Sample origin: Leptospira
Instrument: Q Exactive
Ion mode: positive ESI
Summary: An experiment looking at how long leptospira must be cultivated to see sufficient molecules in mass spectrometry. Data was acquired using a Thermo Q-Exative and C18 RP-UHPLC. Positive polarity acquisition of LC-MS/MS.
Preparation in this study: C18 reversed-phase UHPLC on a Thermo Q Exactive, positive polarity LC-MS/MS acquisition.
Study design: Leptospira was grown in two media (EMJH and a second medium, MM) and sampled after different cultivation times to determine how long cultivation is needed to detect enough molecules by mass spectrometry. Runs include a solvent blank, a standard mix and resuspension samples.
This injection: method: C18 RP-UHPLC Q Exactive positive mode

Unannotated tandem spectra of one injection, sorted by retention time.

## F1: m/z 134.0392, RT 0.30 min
56.9653:85 78.9971:54 84.9598:458 91.0230:40 93.0128:45 97.0076:360 102.0131:62 102.9703:109 111.0233:698 120.0236:999 120.9809:40 134.0392:433

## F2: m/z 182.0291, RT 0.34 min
72.9374:77 90.9477:55 113.9637:659 116.9662:107 123.9454:34 130.9819:158 131.9742:278 141.9586:134 144.9975:126 149.9611:31 156.9975:74 158.0169:53 159.0132:999 159.9692:156 160.0135:59

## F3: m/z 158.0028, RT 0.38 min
55.9349:154 56.9652:36 57.0702:30 72.9373:31 78.9972:69 84.9598:707 90.9476:42 97.0076:358 97.0649:35 102.0915:113 102.9703:161 106.9919:403 111.9683:91 120.9809:71 125.0025:999 125.9609:36 128.9507:176 129.9788:47 130.9821:41 135.9454:82 144.9978:32 146.9614:137 153.9559:53

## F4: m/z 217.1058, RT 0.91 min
80.9480:32 95.0853:31 105.0335:242 111.0439:82 128.9510:148 146.9613:64 155.0703:172 173.0806:157 176.9325:37 176.9719:264 193.9467:119 194.9437:999 194.9821:84 197.0115:109 199.9958:69 212.9536:67 217.1051:762

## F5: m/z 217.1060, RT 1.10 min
105.0336:334 111.0442:90 128.9509:138 146.9612:96 155.0713:114 173.0810:151 176.9326:39 176.9719:284 193.9473:140 194.9436:999 194.9828:126 197.0121:140 199.9966:69 212.9543:65 215.0214:32 217.1052:829

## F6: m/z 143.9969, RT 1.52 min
56.9653:66 70.0129:56 79.0181:381 84.9599:999 88.0233:211 97.0077:34 102.9703:229 120.0237:86 120.9809:96 121.9663:40 122.0193:215

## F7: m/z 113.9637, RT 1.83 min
62.0242:39 69.0704:34 71.0295:999 72.9375:405 79.0545:48 80.0346:212 81.0146:41 90.9478:187 96.0807:37 100.0239:37 108.9585:41 113.9638:51

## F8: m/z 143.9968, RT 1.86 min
56.9653:121 70.0128:139 79.0181:999 81.0145:34 84.9598:817 88.0232:519 102.9703:182 120.0237:82 120.9809:79 121.9662:84 122.0193:267

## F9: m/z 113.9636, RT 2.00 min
62.0241:42 71.0294:999 72.9374:290 79.0544:39 80.0345:249 81.0144:38 90.9477:129 96.0809:33 100.0239:36 113.9637:45

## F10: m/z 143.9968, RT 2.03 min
56.9653:115 70.0129:145 79.0181:999 81.0145:33 84.9598:500 88.0232:470 102.9702:113 120.0236:60 120.9808:48 121.9662:82 122.0192:200

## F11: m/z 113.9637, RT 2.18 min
62.0241:41 71.0294:999 72.9374:213 80.0345:228 90.9477:93 100.0241:48 113.9638:38

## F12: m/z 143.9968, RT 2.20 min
56.9653:108 70.0128:153 79.0180:999 84.9598:344 88.0232:513 102.9702:85 120.0237:41 120.9808:32 121.9662:92 122.0192:172

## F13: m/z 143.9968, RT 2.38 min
56.9653:101 70.0129:160 79.0181:999 84.9598:244 88.0232:495 102.9703:56 121.9662:82 122.0193:121

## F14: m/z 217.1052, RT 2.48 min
80.9481:24 88.9684:48 95.0486:29 105.0336:531 111.0440:37 114.9715:25 121.1012:28 128.9509:283 134.0126:33 134.8865:117 135.9272:27 146.9615:135 151.9378:42 152.8971:33 152.9737:39 153.9367:95 153.9759:80 155.0702:144 157.0268:35 171.9864:32 173.0811:82 176.9720:802 194.9433:155 194.9820:247 197.0123:162 198.1855:115 215.0230:107 217.1051:999

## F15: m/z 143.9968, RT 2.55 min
56.9652:114 70.0129:167 79.0180:999 84.9598:173 88.0232:461 102.9702:37 121.9661:78 122.0192:96

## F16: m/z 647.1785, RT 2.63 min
333.0627:775 334.0652:88 335.0601:41 337.1046:999 338.1069:123

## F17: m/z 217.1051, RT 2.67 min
55.9348:28 80.9482:53 88.9687:48 105.0336:678 116.0017:39 128.9510:307 134.0127:29 134.8866:91 135.9263:25 146.9615:175 151.9388:44 152.8975:102 152.9388:30 152.9746:44 153.9370:51 153.9759:54 155.0709:55 157.0269:40 169.9884:27 170.9842:53 171.9869:28 173.0810:98 176.9722:843 194.9429:117 194.9826:273 197.0123:156 199.9979:28 215.0228:99 217.1052:999

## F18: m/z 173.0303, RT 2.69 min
88.0393:37 89.9401:34 90.9034:78 99.0032:87 122.0193:563 125.9613:40 130.9666:71 131.9299:95 132.0037:194 148.9772:152 149.9405:288 150.0144:999

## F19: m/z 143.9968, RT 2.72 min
56.9653:110 70.0129:179 79.0181:999 84.9598:137 88.0232:479 121.9662:87 122.0192:82

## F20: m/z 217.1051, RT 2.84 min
74.9311:21 80.9479:82 88.9686:35 95.0857:30 97.9917:30 105.0336:416 111.0438:25 114.9713:22 116.0022:24 116.9971:29 128.9507:186 133.8773:22 134.0121:28 134.8866:135 135.0079:31 135.9264:31 146.9615:83 151.9380:39 151.9789:49 152.8972:117 152.9741:134 153.9378:41 153.9758:42 155.0702:43 163.1478:29 169.9891:26 170.9847:22 171.9867:36 173.0808:34 176.9720:646 194.9422:28 194.9825:189 197.0119:147 215.0229:32 217.1052:999

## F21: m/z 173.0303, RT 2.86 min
88.0395:42 90.9033:91 99.0033:83 122.0193:513 125.9610:39 130.9666:74 131.9299:86 132.0037:202 148.9772:144 149.9406:253 150.0143:999

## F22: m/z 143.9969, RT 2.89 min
56.9653:97 70.0129:167 79.0181:999 84.9598:101 88.0232:456 121.9662:88 122.0193:68

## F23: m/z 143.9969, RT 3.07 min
56.9653:110 70.0129:166 79.0181:999 84.9598:77 88.0232:468 121.9662:97 122.0193:53

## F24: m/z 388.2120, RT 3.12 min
57.0705:46 74.0967:999 80.9480:115 163.0756:128 316.3172:33

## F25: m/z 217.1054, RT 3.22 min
55.9348:17 80.9479:113 88.9686:41 92.0292:25 97.0655:20 105.0337:267 111.1073:19 116.0018:46 116.9970:27 123.0243:33 128.9509:153 134.0130:31 134.8865:143 135.0075:25 135.9259:25 135.9454:24 135.9654:26 136.0470:19 141.8170:19 146.9614:80 151.9382:37 151.9784:35 152.8974:91 152.9737:43 153.9370:125 153.9757:86 157.0263:34 170.9072:26 170.9841:39 171.9863:45 173.0813:48 176.9719:379 194.9835:149 197.0124:100 217.1050:999

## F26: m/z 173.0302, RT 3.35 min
88.0395:61 89.9398:30 90.9033:99 99.0032:92 109.1010:32 122.0193:588 130.9668:64 131.9299:127 132.0037:240 148.9771:161 149.9406:303 150.0143:999 173.0303:34

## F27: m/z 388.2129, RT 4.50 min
74.0967:999 80.9479:307 163.0755:112 210.9608:61 310.9784:54 322.0280:57

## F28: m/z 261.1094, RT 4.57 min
57.0705:80 80.9481:65 90.9767:510 123.1508:56 261.1078:999

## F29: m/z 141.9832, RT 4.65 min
56.9653:82 70.0129:154 79.0180:999 88.0232:596

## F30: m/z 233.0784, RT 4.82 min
80.9485:73 107.9671:119 171.9062:53 233.0783:999

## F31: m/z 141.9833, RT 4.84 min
56.9652:65 70.0128:137 79.0180:999 88.0232:575

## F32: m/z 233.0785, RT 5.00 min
73.0284:57 80.9481:130 96.9216:65 107.9666:302 233.0784:999

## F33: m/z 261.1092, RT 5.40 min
57.0704:217 58.0657:263 80.9480:999 82.9448:200 261.1058:977

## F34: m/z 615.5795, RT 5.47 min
59.0497:212 67.0622:59 80.9481:449 81.0213:51 87.0874:59 128.8409:65 140.0681:61 480.4315:69 615.5801:999

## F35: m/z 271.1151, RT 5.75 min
57.0704:85 88.8799:34 184.8888:150 206.8904:38 230.1397:77 271.1150:999

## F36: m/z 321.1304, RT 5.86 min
80.9479:149 82.9449:35 105.0340:36 115.0757:27 149.0595:163 184.8890:220 185.8888:27 199.0940:36 274.8525:33 321.1308:999

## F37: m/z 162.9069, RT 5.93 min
80.9479:52 105.0335:999

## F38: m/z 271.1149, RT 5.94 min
51.0670:58 57.0704:58 184.8888:145 271.1151:999

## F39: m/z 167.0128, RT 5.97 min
80.9480:40 82.9448:85 84.9597:307 102.9702:82 124.0869:999 125.0707:87 125.0827:48 125.0904:145 126.0774:34 149.0709:101
